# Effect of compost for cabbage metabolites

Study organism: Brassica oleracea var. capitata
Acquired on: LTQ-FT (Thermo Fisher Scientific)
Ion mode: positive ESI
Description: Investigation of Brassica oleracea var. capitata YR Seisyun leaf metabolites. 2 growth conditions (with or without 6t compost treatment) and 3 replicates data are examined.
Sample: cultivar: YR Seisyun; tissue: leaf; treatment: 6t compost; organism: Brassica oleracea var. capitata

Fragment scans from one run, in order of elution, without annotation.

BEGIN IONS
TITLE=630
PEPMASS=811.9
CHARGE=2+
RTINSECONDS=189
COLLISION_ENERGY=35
1223.6 3
1222.6 8
1221.5 3
1166.6 7
1165.6 17
1164.6 9
1066.5 8
1065.5 4
995.4 4
994.4 2
802.5 3
801.9 4
794.5 2
793.7 10
789.5 2
788.6 24
780.3 2
737.5 39
736.8 100
728.1 5
723.1 15
681.0 18
680.3 46
671.7 2
667.5 2
666.4 17
456.2 2
308.2 3
END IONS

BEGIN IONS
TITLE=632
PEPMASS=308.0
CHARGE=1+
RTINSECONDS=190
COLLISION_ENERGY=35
280.0 100
266.0 59
245.0 12
244.0 95
238.0 3
223.0 2
216.0 2
209.2 9
208.1 7
202.0 26
180.1 3
175.0 10
END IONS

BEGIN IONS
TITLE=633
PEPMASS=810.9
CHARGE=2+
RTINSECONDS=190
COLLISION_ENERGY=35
1222.6 4
1221.6 5
1166.7 2
1165.5 6
1164.6 16
1065.5 7
995.3 2
994.4 4
801.9 3
794.2 5
793.4 4
788.6 11
787.8 14
779.9 3
737.5 10
736.6 100
727.6 3
722.7 12
682.7 2
682.0 3
680.8 5
680.1 47
671.3 4
666.1 14
456.2 2
421.4 2
308.2 2
290.3 2
END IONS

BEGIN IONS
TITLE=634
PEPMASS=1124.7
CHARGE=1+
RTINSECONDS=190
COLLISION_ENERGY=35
1106.6 25
1105.6 16
1096.7 4
1095.6 3
1067.6 2
1066.6 100
1065.7 72
1062.8 2
1061.7 1
1038.7 3
1037.7 3
995.7 7
994.6 6
949.5 1
948.6 1
898.6 1
864.5 1
863.6 2
END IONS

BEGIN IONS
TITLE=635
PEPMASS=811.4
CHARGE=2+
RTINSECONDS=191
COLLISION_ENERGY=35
1223.6 3
1222.7 8
1221.6 11
1166.6 5
1165.6 16
1164.6 29
1066.6 7
1065.6 13
995.4 4
994.5 6
802.1 5
801.4 3
794.0 7
793.2 12
788.9 7
788.1 31
737.0 100
736.4 95
728.2 8
723.1 13
722.5 13
681.1 13
680.1 84
667.0 2
666.1 24
456.3 3
439.2 3
308.2 4
END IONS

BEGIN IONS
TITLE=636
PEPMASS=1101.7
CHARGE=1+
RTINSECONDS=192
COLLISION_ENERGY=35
1083.6 27
1073.5 3
1043.5 18
988.4 3
970.4 5
892.4 5
891.4 5
859.5 2
857.4 2
834.5 2
745.5 4
712.6 2
665.2 100
647.4 23
646.8 3
632.4 3
619.3 2
607.3 9
598.2 2
536.2 3
518.3 2
514.2 1
504.4 2
486.1 8
485.2 12
391.3 3
357.2 2
339.3 3
END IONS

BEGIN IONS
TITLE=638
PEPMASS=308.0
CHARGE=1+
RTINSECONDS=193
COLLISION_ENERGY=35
280.0 100
266.0 55
245.1 13
244.1 94
237.9 2
223.0 2
216.1 3
209.2 10
208.1 8
202.1 29
180.1 3
175.1 9
106.2 1
END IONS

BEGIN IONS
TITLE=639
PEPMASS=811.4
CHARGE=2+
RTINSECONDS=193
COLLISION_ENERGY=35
1223.6 2
1222.5 5
1221.6 5
1166.6 3
1165.6 9
1164.6 16
1066.5 3
1065.5 7
995.5 3
994.4 2
802.2 6
801.5 2
793.9 7
793.1 6
789.0 4
788.1 22
737.5 20
736.7 100
728.2 3
723.5 3
722.7 12
681.0 8
680.1 51
666.9 2
666.0 14
538.3 2
456.2 2
308.2 2
END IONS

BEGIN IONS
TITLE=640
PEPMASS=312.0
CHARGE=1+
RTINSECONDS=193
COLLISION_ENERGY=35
284.0 100
283.0 12
281.9 2
270.0 50
269.1 5
267.9 2
249.1 5
248.1 33
247.1 17
246.1 54
245.3 9
244.0 1
242.0 2
227.1 2
218.1 2
211.1 7
210.1 5
209.1 4
208.1 3
206.1 8
205.1 2
204.0 19
182.0 2
179.1 3
177.1 6
END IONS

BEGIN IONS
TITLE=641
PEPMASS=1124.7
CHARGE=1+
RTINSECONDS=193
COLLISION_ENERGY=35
1106.7 23
1105.7 23
1096.7 3
1095.6 3
1067.6 2
1066.6 93
1065.6 100
1062.8 1
1061.7 2
1038.6 4
1037.6 3
995.6 6
994.6 9
899.7 1
898.5 2
881.5 1
864.5 2
863.5 3
END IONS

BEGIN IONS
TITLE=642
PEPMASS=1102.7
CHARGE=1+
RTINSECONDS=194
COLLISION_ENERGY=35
1084.7 30
1083.7 23
1074.5 4
1044.5 17
1043.4 11
989.8 4
988.5 4
971.6 4
970.6 5
893.5 3
892.5 10
891.4 7
834.5 3
666.3 48
665.3 100
648.4 16
647.3 26
608.4 5
607.3 10
598.2 3
514.3 3
504.2 6
487.3 3
486.3 16
485.3 17
391.4 4
372.3 3
339.2 6
END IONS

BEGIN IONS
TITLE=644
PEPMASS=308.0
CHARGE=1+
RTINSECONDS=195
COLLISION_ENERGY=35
280.0 100
266.0 56
245.2 13
244.1 88
240.1 1
238.0 4
223.0 3
216.2 3
209.2 6
208.1 8
202.0 27
180.2 3
175.1 9
END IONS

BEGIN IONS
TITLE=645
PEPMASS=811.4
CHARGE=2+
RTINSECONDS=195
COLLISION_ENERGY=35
1222.6 4
1221.6 7
1166.6 3
1165.5 10
1164.5 17
1066.6 4
1065.5 7
995.5 2
994.5 4
801.8 6
794.3 2
793.5 8
792.8 3
788.6 12
787.9 10
737.4 17
736.6 100
727.9 6
723.1 8
722.3 7
681.0 9
680.1 50
666.5 7
665.9 7
538.4 2
456.3 2
439.2 2
308.1 3
END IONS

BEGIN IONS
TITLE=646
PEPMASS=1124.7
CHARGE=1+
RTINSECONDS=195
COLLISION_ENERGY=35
1106.6 21
1105.7 23
1096.7 4
1095.7 3
1067.6 1
1066.6 86
1065.7 100
1062.8 1
1061.7 1
1038.6 3
1037.6 3
995.6 6
994.6 6
949.7 1
948.7 1
899.6 1
898.6 2
864.6 2
863.6 2
END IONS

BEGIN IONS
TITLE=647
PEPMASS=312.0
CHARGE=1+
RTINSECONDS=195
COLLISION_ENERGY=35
284.1 100
283.1 13
282.2 2
269.9 47
269.1 5
249.1 3
248.1 36
247.0 12
246.1 59
245.2 4
244.0 2
242.0 2
227.0 2
218.1 2
211.1 7
210.1 6
209.1 4
208.2 3
206.1 9
205.1 2
203.9 21
182.2 3
180.1 2
179.0 3
177.0 7
175.9 1
END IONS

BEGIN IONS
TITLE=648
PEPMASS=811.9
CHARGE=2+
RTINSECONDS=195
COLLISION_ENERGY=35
1224.7 4
1223.6 8
1222.6 9
1221.7 3
1166.6 17
1165.6 18
1164.5 10
1067.5 5
1066.5 14
1065.5 6
995.4 6
802.6 10
794.6 9
793.7 9
789.5 9
788.7 22
737.5 100
736.7 91
728.5 7
724.0 5
723.0 17
681.9 4
681.0 35
680.2 52
671.4 3
667.3 3
666.6 16
308.2 4
END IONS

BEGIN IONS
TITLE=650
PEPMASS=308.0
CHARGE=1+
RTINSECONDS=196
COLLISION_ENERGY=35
280.0 100
265.9 54
245.1 10
244.0 83
238.0 2
222.9 2
216.1 2
209.1 8
208.1 7
202.0 27
180.1 3
175.0 10
106.1 1
END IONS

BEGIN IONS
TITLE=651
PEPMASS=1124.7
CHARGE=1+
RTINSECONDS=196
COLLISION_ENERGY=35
1106.7 25
1105.7 23
1096.7 4
1095.6 3
1067.5 1
1066.6 97
1065.6 100
1062.8 1
1061.9 1
1038.7 4
1037.6 4
995.6 7
994.6 8
949.6 1
948.7 1
899.7 1
898.7 2
881.6 1
864.6 2
863.5 3
END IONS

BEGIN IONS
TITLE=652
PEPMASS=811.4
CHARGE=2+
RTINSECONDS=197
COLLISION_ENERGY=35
1223.7 2
1222.6 6
1221.6 6
1166.7 4
1165.5 10
1164.5 14
1066.5 4
1065.5 7
995.5 3
994.4 4
801.7 6
794.1 5
793.2 9
788.9 4
788.2 19
737.5 19
736.6 100
728.5 2
727.7 5
723.1 8
722.4 6
681.0 12
680.1 44
671.6 2
667.0 3
666.1 11
456.3 2
308.2 3
END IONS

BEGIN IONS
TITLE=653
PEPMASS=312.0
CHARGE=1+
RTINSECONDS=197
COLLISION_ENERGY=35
284.1 100
283.2 6
282.1 4
270.0 54
249.2 4
248.1 28
247.1 10
246.0 69
244.1 2
242.0 3
227.1 3
220.1 1
211.1 5
210.1 4
209.2 4
208.1 3
206.1 8
204.0 20
182.1 3
179.0 3
177.0 6
END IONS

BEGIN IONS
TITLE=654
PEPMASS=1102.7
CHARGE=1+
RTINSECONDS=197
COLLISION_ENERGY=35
1084.6 16
1083.6 21
1073.5 3
1044.5 7
1043.5 14
988.5 3
971.5 3
970.5 4
892.5 8
891.4 6
875.4 3
859.3 2
746.2 2
745.2 4
666.4 20
665.3 100
648.4 6
647.3 25
632.3 3
607.3 7
598.4 3
514.2 3
504.2 3
486.3 11
485.3 16
391.3 4
372.2 2
339.4 4
END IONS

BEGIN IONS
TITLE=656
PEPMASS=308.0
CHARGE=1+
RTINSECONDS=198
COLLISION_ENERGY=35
280.0 100
265.9 54
245.1 11
244.1 89
240.1 1
238.0 3
223.0 2
216.0 2
209.1 8
208.1 5
202.0 28
180.0 4
175.0 8
106.2 1
END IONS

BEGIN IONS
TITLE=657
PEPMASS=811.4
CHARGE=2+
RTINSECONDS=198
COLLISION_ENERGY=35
1222.7 4
1221.6 6
1166.5 3
1165.5 11
1164.6 15
1066.5 4
1065.5 7
995.4 2
994.5 4
801.8 4
794.1 4
793.2 7
788.9 4
788.1 18
737.4 17
736.6 100
728.5 1
727.7 4
723.5 2
722.7 12
681.0 8
680.1 49
666.5 7
665.9 8
555.3 1
538.3 2
456.2 2
308.3 2
END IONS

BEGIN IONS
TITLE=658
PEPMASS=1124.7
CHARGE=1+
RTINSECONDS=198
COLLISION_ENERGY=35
1106.7 26
1105.7 21
1096.8 4
1095.7 3
1067.6 1
1066.6 100
1065.7 91
1062.7 2
1061.7 1
1038.7 4
1037.7 3
995.6 7
994.6 6
949.7 2
948.6 1
899.6 1
898.6 2
881.4 1
864.6 3
863.4 2
END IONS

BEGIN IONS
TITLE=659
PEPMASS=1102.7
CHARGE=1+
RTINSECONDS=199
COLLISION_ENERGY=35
1084.5 27
1083.6 19
1044.5 14
1043.4 12
989.6 3
971.5 5
970.4 6
893.4 4
892.5 9
891.7 9
874.4 3
746.3 3
745.2 3
666.2 52
665.3 100
648.2 17
647.3 28
632.3 5
608.3 3
607.2 11
598.4 3
536.0 3
514.2 3
504.2 4
487.3 3
486.2 14
485.3 23
339.2 7
END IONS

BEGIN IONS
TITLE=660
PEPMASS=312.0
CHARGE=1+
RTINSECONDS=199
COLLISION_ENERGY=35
284.0 100
283.2 15
269.9 57
249.1 5
248.1 33
247.1 17
246.0 59
242.1 3
227.0 3
220.3 1
218.1 2
211.2 6
210.2 6
209.1 3
208.2 2
206.0 9
205.0 2
204.0 17
203.1 2
202.0 1
182.0 3
179.0 4
177.1 5
END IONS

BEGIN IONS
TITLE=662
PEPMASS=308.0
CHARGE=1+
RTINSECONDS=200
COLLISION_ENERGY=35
280.0 100
265.9 49
245.2 12
244.0 84
238.1 3
223.0 3
216.0 1
209.2 9
208.1 6
202.0 25
180.0 3
175.1 7
174.4 1
END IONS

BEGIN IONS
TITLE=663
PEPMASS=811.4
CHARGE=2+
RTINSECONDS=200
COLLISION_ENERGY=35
1223.6 2
1222.6 8
1221.6 5
1166.7 4
1165.6 11
1164.6 15
1067.4 2
1066.6 5
1065.5 5
995.5 3
994.5 2
801.8 6
794.4 2
793.5 12
789.1 5
788.2 25
737.5 26
736.6 100
728.6 3
727.8 4
723.5 4
722.7 13
681.0 13
680.1 56
666.9 3
666.1 14
439.2 2
308.3 4
END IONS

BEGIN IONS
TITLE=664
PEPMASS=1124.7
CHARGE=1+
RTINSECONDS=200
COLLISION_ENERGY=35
1106.8 23
1105.8 15
1096.7 4
1095.7 2
1066.6 100
1065.7 54
1062.8 1
1061.9 2
1038.6 3
1037.7 3
995.6 6
994.6 4
898.8 1
864.5 2
863.5 2
END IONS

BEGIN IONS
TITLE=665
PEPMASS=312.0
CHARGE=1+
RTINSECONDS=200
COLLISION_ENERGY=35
284.0 100
283.2 15
282.0 2
269.9 55
268.1 1
249.1 5
248.0 33
247.1 16
245.9 62
244.1 1
242.0 2
227.0 2
217.7 1
211.1 7
210.1 5
209.2 5
208.1 3
206.1 8
205.0 2
204.0 21
203.0 1
182.0 2
179.1 2
177.0 6
END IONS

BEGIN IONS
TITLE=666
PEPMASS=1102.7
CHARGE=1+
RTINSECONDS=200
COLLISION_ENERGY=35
1084.6 36
1083.5 19
1074.2 3
1044.5 13
1043.5 12
989.7 3
988.6 3
971.4 9
970.6 3
892.5 12
891.5 4
875.4 3
834.4 3
745.3 4
666.3 54
665.3 100
648.3 17
647.3 34
632.3 4
608.4 5
607.3 9
598.2 4
504.3 5
486.4 19
485.3 22
391.3 3
372.3 3
339.3 6
END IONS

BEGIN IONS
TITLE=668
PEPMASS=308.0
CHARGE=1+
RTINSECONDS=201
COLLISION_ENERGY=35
280.0 100
265.9 51
245.2 12
244.0 84
238.1 2
223.0 2
216.1 3
209.2 10
208.1 5
202.0 28
180.0 5
175.1 11
106.1 1
END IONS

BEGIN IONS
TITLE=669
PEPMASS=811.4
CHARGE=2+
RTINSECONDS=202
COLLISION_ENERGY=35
1223.5 3
1222.7 6
1221.8 7
1166.6 5
1165.5 19
1164.5 10
1067.2 2
1066.5 8
1065.5 5
995.6 3
994.5 4
802.1 4
794.5 3
793.5 9
789.0 5
788.3 23
737.5 22
736.8 100
728.5 2
727.7 4
723.8 3
722.8 13
681.0 13
680.2 47
666.9 6
666.2 13
611.6 2
538.3 3
END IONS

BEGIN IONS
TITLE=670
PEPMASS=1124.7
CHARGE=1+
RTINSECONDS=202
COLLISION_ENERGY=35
1106.6 25
1105.6 16
1096.7 4
1095.6 2
1067.6 1
1066.6 100
1065.7 77
1062.7 2
1038.7 4
1037.7 3
995.7 5
994.6 6
949.5 2
948.6 1
899.6 1
898.5 2
864.5 2
863.5 2
END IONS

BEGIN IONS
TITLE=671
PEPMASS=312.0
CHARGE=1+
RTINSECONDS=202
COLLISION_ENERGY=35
284.0 100
283.2 13
270.0 59
268.2 1
249.1 5
248.1 27
247.2 15
246.0 62
244.1 1
241.9 3
227.2 2
218.1 2
211.1 7
210.1 6
209.1 4
208.1 3
206.1 10
205.1 2
204.0 18
182.2 2
179.1 2
177.0 7
END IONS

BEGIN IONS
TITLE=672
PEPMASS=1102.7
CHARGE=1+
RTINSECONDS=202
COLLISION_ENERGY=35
1084.7 40
1083.7 17
1074.5 4
1044.5 33
1043.3 4
989.5 5
971.6 10
893.5 7
892.5 19
891.5 4
876.1 4
860.2 7
746.4 5
745.4 3
666.4 97
665.3 100
648.4 23
647.3 32
620.3 4
608.4 5
607.5 8
504.3 4
487.4 6
486.3 28
485.3 21
391.4 5
372.1 5
339.3 9
END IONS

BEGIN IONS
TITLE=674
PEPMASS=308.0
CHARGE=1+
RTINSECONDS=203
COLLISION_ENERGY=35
280.0 100
266.0 51
245.1 11
244.1 86
240.0 1
238.0 3
223.0 2
216.2 2
209.2 10
208.1 9
202.1 33
180.2 2
175.1 6
END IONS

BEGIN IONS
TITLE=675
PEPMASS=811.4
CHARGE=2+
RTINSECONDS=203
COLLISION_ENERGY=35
1223.6 2
1222.7 5
1221.7 8
1166.7 3
1165.6 10
1164.6 16
1066.5 4
1065.5 6
995.5 2
994.5 4
801.9 6
794.0 4
793.2 7
789.0 4
788.1 17
737.5 16
736.6 100
728.5 2
727.7 5
723.5 2
722.6 12
681.0 7
680.1 51
666.9 3
666.1 12
538.3 2
456.2 2
308.2 3
END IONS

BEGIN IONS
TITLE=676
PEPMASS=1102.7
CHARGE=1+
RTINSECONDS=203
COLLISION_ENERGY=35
1084.6 28
1083.5 20
1074.6 3
1044.5 11
1043.4 12
988.6 4
971.5 5
970.5 3
893.4 3
892.4 9
891.4 6
874.4 3
745.3 5
666.4 43
665.2 100
648.4 14
647.3 29
632.2 3
608.3 4
607.3 9
536.2 3
514.4 3
504.3 4
486.2 17
485.3 25
391.3 3
372.1 3
339.2 6
END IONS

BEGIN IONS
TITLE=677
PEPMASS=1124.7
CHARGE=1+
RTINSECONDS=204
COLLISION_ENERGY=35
1106.7 23
1105.7 24
1096.7 3
1095.7 4
1067.5 1
1066.7 91
1065.7 100
1062.7 2
1061.6 1
1038.7 4
1037.7 4
995.6 8
994.6 7
948.6 2
899.6 1
898.6 2
864.5 2
863.6 3
END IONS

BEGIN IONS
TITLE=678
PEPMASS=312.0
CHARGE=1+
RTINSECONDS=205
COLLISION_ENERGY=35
284.0 100
283.1 15
282.0 2
270.0 56
269.2 8
267.9 1
249.0 4
248.0 36
247.1 21
246.0 65
245.3 7
241.9 3
227.0 3
220.1 1
217.9 2
211.1 8
210.2 5
209.2 3
208.1 3
206.0 12
205.0 3
204.0 21
182.1 3
180.1 2
179.1 3
177.1 7
END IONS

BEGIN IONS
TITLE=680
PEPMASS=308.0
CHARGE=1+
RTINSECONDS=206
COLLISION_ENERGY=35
280.0 100
265.9 54
245.0 10
244.0 86
238.0 3
223.0 3
216.2 2
209.2 7
208.1 7
202.0 26
180.1 3
175.0 10
106.1 1
END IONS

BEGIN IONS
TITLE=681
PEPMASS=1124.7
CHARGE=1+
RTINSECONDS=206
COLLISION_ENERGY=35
1106.7 22
1105.7 22
1096.6 3
1095.6 3
1066.6 90
1065.7 100
1062.8 2
1061.7 2
1038.7 4
1037.6 4
995.6 7
994.6 7
948.6 1
899.5 1
898.6 2
881.4 1
864.6 2
863.5 3
END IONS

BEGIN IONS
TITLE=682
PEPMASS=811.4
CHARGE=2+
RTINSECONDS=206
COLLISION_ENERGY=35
1223.6 2
1222.5 5
1221.6 7
1166.8 4
1165.6 10
1164.5 15
1066.5 6
1065.5 7
995.4 3
994.3 3
801.8 4
794.0 6
793.2 6
789.0 5
788.1 19
737.5 22
736.7 100
728.7 2
727.7 5
723.0 9
722.4 4
680.5 31
679.8 24
667.0 2
666.1 14
538.3 2
456.3 2
308.3 2
END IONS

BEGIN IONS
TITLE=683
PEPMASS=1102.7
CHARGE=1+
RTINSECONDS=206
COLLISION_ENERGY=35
1084.6 16
1083.6 22
1074.6 2
1044.5 5
1043.4 13
988.4 3
971.5 3
970.5 6
892.3 9
891.4 7
834.4 2
745.4 3
712.5 2
666.3 16
665.3 100
648.3 9
647.3 29
632.3 3
619.2 2
607.2 8
598.3 3
514.3 3
504.2 4
486.3 12
485.3 21
391.3 3
357.2 2
339.2 4
END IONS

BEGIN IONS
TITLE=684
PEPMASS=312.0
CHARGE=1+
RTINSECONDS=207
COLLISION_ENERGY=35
284.0 100
283.1 17
281.9 2
269.9 54
268.2 1
249.2 5
248.1 30
247.1 17
246.0 59
245.3 10
244.1 2
242.1 3
227.0 2
218.1 2
211.1 5
210.1 5
209.1 4
208.1 2
206.1 11
205.2 3
204.0 18
203.2 1
182.1 3
179.0 3
178.1 1
177.0 7
END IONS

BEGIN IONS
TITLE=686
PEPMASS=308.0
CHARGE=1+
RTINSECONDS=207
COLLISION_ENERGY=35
280.0 100
265.9 50
245.1 13
244.1 77
240.2 1
237.9 2
223.0 2
216.0 1
209.2 8
208.1 7
202.0 26
180.2 3
175.1 7
END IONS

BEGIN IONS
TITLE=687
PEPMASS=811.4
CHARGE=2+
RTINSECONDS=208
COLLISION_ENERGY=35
1222.6 4
1221.5 6
1166.6 3
1165.6 9
1164.5 16
1136.4 2
1066.6 4
1065.5 7
995.5 2
994.4 4
802.1 4
801.4 2
794.0 4
793.2 8
788.9 3
788.1 17
737.4 11
736.6 100
728.6 2
727.7 4
723.5 3
722.6 10
680.5 29
679.8 26
667.0 2
666.1 11
456.2 2
308.2 3
END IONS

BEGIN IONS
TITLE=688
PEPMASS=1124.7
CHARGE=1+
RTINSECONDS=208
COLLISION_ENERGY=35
1106.7 25
1105.7 18
1096.7 3
1095.7 3
1067.6 1
1066.6 100
1065.7 84
1062.8 2
1061.7 1
1038.6 4
1037.7 3
995.7 7
994.7 7
949.7 1
948.8 1
899.5 2
898.6 2
864.6 2
863.6 2
END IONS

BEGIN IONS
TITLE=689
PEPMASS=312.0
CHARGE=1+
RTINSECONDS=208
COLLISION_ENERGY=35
284.0 100
282.9 10
270.0 53
249.1 4
248.1 26
247.2 14
246.0 54
244.0 1
242.0 3
227.0 3
211.2 5
210.1 5
209.2 4
208.1 3
206.0 8
205.1 2
204.0 22
182.1 2
181.2 1
179.1 2
177.1 3
176.2 1
END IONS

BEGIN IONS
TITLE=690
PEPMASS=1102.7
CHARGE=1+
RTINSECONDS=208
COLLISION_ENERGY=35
1084.6 42
1083.6 15
1074.6 3
1044.4 20
1043.4 11
989.5 4
971.5 5
970.3 4
893.4 4
892.4 16
891.5 3
834.3 5
745.4 4
666.4 58
665.3 100
648.3 19
647.3 27
632.3 4
608.4 6
607.3 12
536.2 3
514.3 3
504.3 3
487.4 4
486.4 18
485.4 25
372.2 3
339.2 8
END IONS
